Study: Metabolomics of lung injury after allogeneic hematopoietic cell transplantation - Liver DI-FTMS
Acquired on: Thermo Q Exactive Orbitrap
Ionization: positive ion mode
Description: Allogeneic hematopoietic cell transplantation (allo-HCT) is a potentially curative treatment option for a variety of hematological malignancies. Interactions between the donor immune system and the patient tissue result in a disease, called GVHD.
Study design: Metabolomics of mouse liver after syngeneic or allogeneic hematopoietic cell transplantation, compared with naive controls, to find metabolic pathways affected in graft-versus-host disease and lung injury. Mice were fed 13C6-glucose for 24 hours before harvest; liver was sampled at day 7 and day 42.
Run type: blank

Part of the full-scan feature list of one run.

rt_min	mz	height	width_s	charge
2.07	801.552	1.6e5	54	-
2.07	1112.970	1.6e5	161	-
2.07	338.342	1.5e5	54	-
2.16	891.355	1.4e6	237	-
2.16	1060.926	6.6e5	317	-
2.16	1078.885	2.0e5	269	-
2.16	659.269	1.8e5	140	-
2.16	907.329	1.6e5	54	-
2.16	429.252	1.4e5	86	-
2.25	548.504	1.3e8	27	1
2.25	871.389	7.1e5	247	1
2.25	1073.911	3.2e5	317	-
2.25	365.303	2.0e5	274	-
2.25	370.355	2.0e5	317	-
2.25	740.552	1.5e5	91	-
2.25	526.556	1.5e5	43	-
2.25	520.472	1.4e5	97	-
2.25	486.415	1.3e5	54	-
2.34	893.362	2.5e5	231	-
2.34	254.248	1.6e5	108	-
2.43	739.650	9.7e5	317	-
2.43	685.551	3.6e5	317	-
2.43	542.354	3.1e5	312	-
2.43	1071.895	3.0e5	312	-
2.43	396.403	2.7e5	317	-
2.43	453.394	2.3e5	329	-
2.43	410.275	2.3e5	210	-
2.43	273.207	1.6e5	38	-
2.43	653.503	1.6e5	48	-
2.52	759.588	1.1e6	317	-
2.52	548.497	6.0e5	59	-
2.52	528.393	4.3e5	317	-
2.52	1352.369	3.1e5	306	-
2.52	496.304	1.8e5	65	-
2.52	578.338	1.6e5	124	-
2.52	236.173	1.6e5	86	-
2.52	578.478	1.4e5	59	-
2.61	532.481	5.4e5	242	-
2.61	711.567	3.9e5	317	-
2.61	759.629	2.1e5	124	-
2.70	905.800	1.8e5	134	-
2.70	686.656	1.3e5	70	-
2.79	677.685	5.3e5	317	-
2.79	514.322	3.8e5	312	-
2.79	982.275	2.4e5	307	-
2.79	1059.939	2.3e5	226	-
2.79	1074.933	1.5e5	70	-
2.79	538.162	1.5e5	81	-
2.88	548.504	1.4e8	43	-
2.88	753.613	3.0e7	317	1
2.88	886.400	1.7e7	263	1
2.88	1078.973	1.3e7	317	1
2.88	529.399	6.4e6	317	-
2.88	869.373	4.2e6	263	1
2.88	738.647	2.2e6	317	-
2.88	1416.869	2.1e6	263	1
2.88	854.382	1.4e6	253	-
2.88	1081.983	8.8e5	317	-
2.88	605.585	8.2e5	317	-
2.88	686.628	7.3e5	317	-
2.88	1079.993	6.6e5	312	-
2.88	1022.911	4.8e5	312	-
2.88	1129.315	4.2e5	317	-
2.88	1210.950	3.3e5	317	-
2.88	497.397	3.3e5	269	-
2.88	602.375	3.0e5	317	-
2.88	745.514	2.9e5	312	-
2.88	454.301	2.7e5	317	-
2.88	875.360	2.6e5	220	-
2.88	908.256	2.4e5	317	-
2.88	1498.409	1.9e5	204	-
2.88	730.707	1.8e5	43	-
2.88	835.757	1.7e5	113	-
2.88	382.244	1.7e5	108	-
2.88	318.264	1.6e5	151	-
2.88	560.504	1.5e5	97	-
2.88	265.253	1.4e5	54	-
2.97	904.796	2.9e5	317	-
2.97	1077.882	2.6e5	290	-
3.06	173.449	4.4e5	151	-
3.06	1125.965	1.5e5	65	-
3.06	682.487	1.4e5	146	-
3.06	429.252	1.3e5	75	-
3.06	353.188	1.2e5	48	-
3.15	530.469	2.3e6	290	1
3.15	871.380	6.9e5	263	-
3.15	566.478	4.5e5	317	1
3.15	205.122	2.8e5	317	-
3.15	1279.350	2.5e5	247	-
3.15	322.272	2.3e5	274	-
3.15	625.479	1.8e5	43	-
3.15	270.243	1.5e5	97	-
3.15	239.175	1.5e5	59	-
3.24	1426.388	2.7e5	317	-
3.24	299.162	2.6e5	269	-
3.24	1211.953	2.6e5	317	-
3.24	755.556	2.5e5	317	-
3.24	1361.271	2.4e5	312	-
3.24	1574.427	2.3e5	258	1
3.24	825.817	1.8e5	86	-
3.24	611.184	1.4e5	27	-
3.24	546.465	1.4e5	108	-
3.32	598.444	5.2e5	290	-
3.32	294.240	4.7e5	296	-
3.32	1156.932	2.2e5	317	1
3.32	233.117	1.5e5	32	-
3.41	538.431	4.6e5	317	-
3.41	1419.879	3.8e5	253	-
3.41	628.478	3.6e5	317	-
3.41	355.070	2.1e5	290	-
3.41	967.880	2.0e5	129	-
3.41	876.363	1.5e5	43	-
3.41	881.836	1.4e5	59	-
3.50	718.646	6.9e5	312	-
3.50	760.591	4.8e5	317	-
3.50	601.444	3.3e5	290	-
3.50	506.420	2.8e5	290	-
3.50	654.515	2.7e5	317	-
3.50	411.222	2.0e5	113	-
3.50	907.329	1.8e5	43	-
3.50	833.566	1.8e5	38	-
3.50	1082.987	1.8e5	199	-
3.50	583.461	1.6e5	113	-
3.50	683.608	1.5e5	48	-
3.59	492.441	2.4e6	317	-
3.59	872.392	4.2e5	59	-
3.59	674.672	3.4e5	317	-
3.59	834.754	3.4e5	296	-
3.59	278.183	1.5e5	140	-
3.68	464.143	2.1e5	269	-
3.68	1057.294	1.6e5	129	-
3.68	563.486	1.4e5	65	-
3.77	1125.965	1.5e5	22	-
3.86	676.681	2.2e6	317	-
3.86	1058.935	6.2e5	280	-
3.86	776.599	4.5e5	301	-
3.86	906.259	4.1e5	317	-
3.86	549.451	3.0e5	317	-
3.86	477.398	2.3e5	204	-
3.86	539.435	1.7e5	129	-
3.86	1127.961	1.6e5	108	-
3.86	740.479	1.5e5	81	-
3.95	551.514	1.2e6	317	-
3.95	235.169	1.0e6	340	-
3.95	462.147	8.1e5	317	-
3.95	203.086	5.3e5	323	-
3.95	886.411	4.3e5	258	-
3.95	1499.409	2.5e5	317	-
3.95	1501.407	2.2e5	204	-
3.95	1079.897	2.0e5	237	-
3.95	340.197	1.6e5	102	-
3.95	585.428	1.6e5	65	-
4.04	548.504	1.4e8	54	-
4.04	830.760	3.1e5	312	-
4.04	343.321	2.8e5	312	-
4.04	531.406	2.4e5	301	-
4.13	393.286	1.5e6	317	-
4.13	569.454	1.0e6	290	-
4.13	536.165	5.6e5	317	-
4.13	980.278	4.9e5	317	-
4.13	477.421	4.5e5	317	-
4.13	1350.372	3.1e5	317	1
4.13	519.488	3.1e5	317	-
4.13	664.457	2.3e5	312	-
4.13	1080.997	2.2e5	258	-
4.13	636.424	1.9e5	296	-
4.13	1573.428	1.8e5	124	-
4.13	282.279	1.6e5	75	-
4.13	520.473	1.5e5	75	-
4.22	675.678	4.5e6	317	-
4.22	563.467	1.7e6	317	-
4.22	376.259	1.5e6	317	1
4.22	1054.888	9.5e5	317	-
4.22	682.654	7.2e5	317	-
4.22	369.352	6.0e5	317	-
4.22	1091.940	5.3e5	312	-
4.22	388.342	5.3e5	312	-
4.22	492.413	4.5e5	312	-
4.22	371.316	4.2e5	317	-
4.22	283.263	3.7e5	317	-
4.22	562.483	3.0e5	312	-
4.22	304.248	2.4e5	317	-
4.22	681.637	1.9e5	188	-
4.22	270.243	1.8e5	134	-
4.22	570.436	1.6e5	188	-
4.22	327.289	1.5e5	167	-
4.22	323.170	1.3e5	32	-
4.31	548.504	1.5e8	113	-
4.31	703.626	9.3e5	317	-
4.31	1202.334	4.7e5	317	-
4.31	199.133	4.1e5	312	-
4.31	703.654	2.7e5	317	-
4.31	282.243	2.4e5	317	-
4.31	880.833	2.2e5	317	-
4.31	687.631	2.0e5	307	-
4.31	559.520	1.9e5	54	-
4.31	616.515	1.8e5	253	-
4.31	907.329	1.7e5	32	-
4.31	567.481	1.5e5	54	-
4.40	756.624	4.0e5	183	-
4.40	522.437	3.7e5	317	-
4.40	610.489	3.5e5	312	-
4.40	565.450	2.5e5	317	-
4.40	540.330	2.3e5	312	-
4.40	548.515	2.1e5	48	-
4.40	552.451	1.7e5	269	-
4.40	650.396	1.6e5	70	-
4.49	565.502	1.6e6	317	-
4.49	1023.914	3.4e5	312	-
4.49	367.196	2.7e5	194	-
4.49	278.183	1.8e5	54	-
4.49	256.300	1.4e5	38	-
4.49	372.101	1.4e5	75	-
4.58	283.175	3.4e5	317	-
4.58	360.347	2.3e5	317	-
4.58	265.253	1.7e5	54	-
4.58	835.757	1.6e5	102	-
4.67	548.497	6.0e5	16	-
4.67	872.392	3.5e5	48	-
4.67	561.331	2.9e5	317	-
4.67	775.737	2.0e5	167	-
4.67	558.312	1.7e5	91	-
4.76	549.501	4.4e5	274	1
4.76	1055.296	3.7e5	317	-
4.76	530.354	3.2e5	263	-
4.76	173.449	2.5e5	43	-
4.76	377.316	1.7e5	43	-
4.85	530.403	1.7e6	317	-
4.85	493.444	8.9e5	317	-
4.85	504.381	2.2e5	317	-
4.85	481.356	1.8e5	43	-
4.94	548.496	5.3e5	32	-
4.94	242.248	1.7e5	317	-
4.94	496.304	1.7e5	97	-
4.94	415.342	1.5e5	59	-
5.03	445.120	4.5e5	334	-
5.03	518.317	3.6e5	301	-
5.03	301.293	3.0e5	317	-
5.03	985.882	2.7e5	317	-
5.03	740.654	2.1e5	312	-
5.03	610.540	1.8e5	86	-
5.03	382.244	1.3e5	38	-
5.12	829.798	4.8e6	317	-
5.12	419.352	2.4e6	317	-
5.12	681.484	6.3e5	317	-
5.12	570.457	4.1e5	301	-
5.12	517.473	3.5e5	317	-
5.12	803.732	3.5e5	306	-
5.12	603.227	3.4e5	32	-
5.12	1056.920	3.4e5	312	-
5.12	487.352	3.3e5	317	-
5.12	256.263	3.2e5	317	-
5.12	828.532	3.0e5	317	-
5.12	545.504	2.9e5	317	-
5.12	569.409	2.9e5	317	-
5.12	872.558	2.6e5	323	-
5.12	273.298	2.4e5	312	-
5.12	1074.933	2.0e5	86	-
5.12	964.910	2.0e5	269	-
5.12	318.264	1.7e5	54	-
5.21	202.078	4.6e6	329	1
5.21	831.805	6.9e5	317	-
5.21	309.279	4.8e5	317	-
5.21	909.867	2.9e5	317	-
5.21	571.201	2.5e5	59	-
5.21	1072.898	2.5e5	307	-
5.21	509.439	2.1e5	301	-
5.21	328.285	1.9e5	151	-
5.21	236.173	1.8e5	102	-
5.30	551.381	3.0e5	301	-
5.39	203.107	4.3e5	312	-
5.39	699.603	2.5e5	317	-
5.39	219.174	2.3e5	317	-
5.48	1055.900	5.1e6	215	-
5.48	277.180	8.3e5	317	-
5.48	585.449	7.8e5	290	-
5.48	1090.937	6.9e5	317	-
5.48	294.206	5.9e5	317	-
5.48	1054.297	5.1e5	317	-
5.48	887.374	4.9e5	91	-
5.48	548.511	4.7e5	75	-
5.48	474.291	3.5e5	312	-
5.48	666.659	2.6e5	307	-
5.48	548.514	2.3e5	48	-
5.48	429.252	1.5e5	43	-
5.57	534.312	1.8e5	91	-
5.57	649.384	1.6e5	54	-
5.74	907.350	1.1e6	118	1
5.74	163.112	3.6e5	290	-
5.74	179.107	3.2e5	242	-
5.74	759.629	2.0e5	161	-
5.83	775.595	8.8e5	296	-
5.83	167.070	7.2e5	204	-
5.83	939.376	6.7e5	59	1
5.83	420.355	6.4e5	317	-
5.83	353.188	3.2e5	81	-
5.83	435.347	2.8e5	312	-
5.83	565.362	2.8e5	312	-
5.83	641.204	2.7e5	59	-
5.83	1360.268	2.7e5	306	-
5.83	730.707	2.4e5	161	-
5.83	344.316	2.4e5	312	-
5.83	605.357	2.4e5	317	-
5.83	636.256	2.3e5	43	-
5.83	698.541	2.3e5	317	-
5.83	1082.987	2.2e5	81	-
5.83	546.488	1.5e5	81	-
5.92	885.368	2.9e6	145	1
5.92	300.290	1.5e6	317	-
5.92	604.222	1.5e6	54	1
5.92	934.434	1.1e6	54	1
5.92	472.275	1.1e6	317	1
5.92	568.406	1.1e6	317	-
5.92	221.117	7.3e5	312	-
5.92	902.896	7.1e5	65	-
5.92	702.651	6.1e5	317	-
5.92	636.556	5.2e5	312	1
5.92	558.348	3.9e5	317	-
5.92	562.343	3.7e5	188	-
5.92	566.505	3.7e5	312	-
5.92	832.563	3.5e5	317	-
5.92	1124.943	3.4e5	317	-
5.92	1425.391	3.2e5	81	-
5.92	426.270	3.1e5	317	-
5.92	586.452	2.9e5	129	-
5.92	696.526	2.8e5	312	-
5.92	586.380	2.8e5	32	-
5.92	386.238	2.8e5	317	-
5.92	578.478	2.8e5	167	-
5.92	907.258	2.8e5	312	-
5.92	584.356	2.6e5	301	-
5.92	546.460	2.5e5	312	-
5.92	714.536	2.4e5	301	-
5.92	1427.388	2.3e5	317	-
5.92	1126.958	2.3e5	274	1
5.92	692.311	2.3e5	43	-
5.92	578.338	2.3e5	102	-
5.92	646.401	2.1e5	317	-
5.92	916.584	2.1e5	317	-
5.92	346.295	2.0e5	317	-
5.92	740.479	2.0e5	32	-
5.92	504.324	2.0e5	237	-
5.92	439.203	1.9e5	38	-
5.92	592.494	1.9e5	108	-
6.01	549.507	5.6e7	177	1
6.01	902.395	2.0e7	274	1
6.01	195.102	1.2e7	323	1
6.01	529.462	1.2e7	301	1
6.01	636.249	1.1e7	54	1
6.01	934.421	1.1e7	54	1
6.01	701.619	8.4e6	317	1
6.01	475.415	7.6e6	317	1
6.01	288.290	7.6e6	317	1
6.01	1055.900	5.3e6	32	1
6.01	564.499	4.6e6	312	-
6.01	244.263	4.3e6	269	1
6.01	388.254	4.1e6	312	1
6.01	619.222	4.0e6	54	1
6.01	580.494	4.0e6	306	1
6.01	432.280	4.0e6	296	-
6.01	1080.980	3.7e6	317	-
6.01	593.489	3.5e6	312	1
6.01	272.258	3.2e6	317	1
6.01	476.307	2.9e6	280	-
6.01	344.228	2.9e6	312	1
6.01	830.802	2.6e6	317	-
6.01	562.519	2.5e6	129	1
6.01	473.399	2.3e6	280	1
6.01	286.274	2.0e6	317	1
6.01	604.566	2.0e6	75	1
6.01	1432.864	1.7e6	151	1
6.01	664.280	1.7e6	54	1
6.01	681.650	1.7e6	317	-
6.01	685.624	1.6e6	317	-
6.01	272.295	1.6e6	280	-
6.01	596.489	1.5e6	317	1
6.01	578.514	1.4e6	124	1
6.01	531.477	1.4e6	317	-
6.01	348.232	1.3e6	59	1
6.01	505.411	1.3e6	75	1
6.01	491.410	1.3e6	317	-
6.01	302.269	1.2e6	317	1
6.01	516.302	1.2e6	317	-
6.01	304.285	1.1e6	290	-
6.01	620.561	1.1e6	54	1
6.01	560.328	1.1e6	317	-
6.01	1094.968	1.0e6	312	1
6.01	917.394	1.0e6	54	1
6.01	590.526	1.0e6	27	-
6.01	983.875	1.0e6	317	1
6.01	656.458	9.7e5	317	1
6.01	395.400	9.5e5	317	-
6.01	327.201	9.4e5	312	1
6.01	612.432	9.3e5	317	1
6.01	314.305	9.0e5	317	1
6.01	476.395	8.6e5	317	1
6.01	576.535	8.4e5	237	1
6.01	371.228	8.4e5	274	-
6.01	520.421	8.3e5	317	1
6.01	700.484	8.2e5	317	-
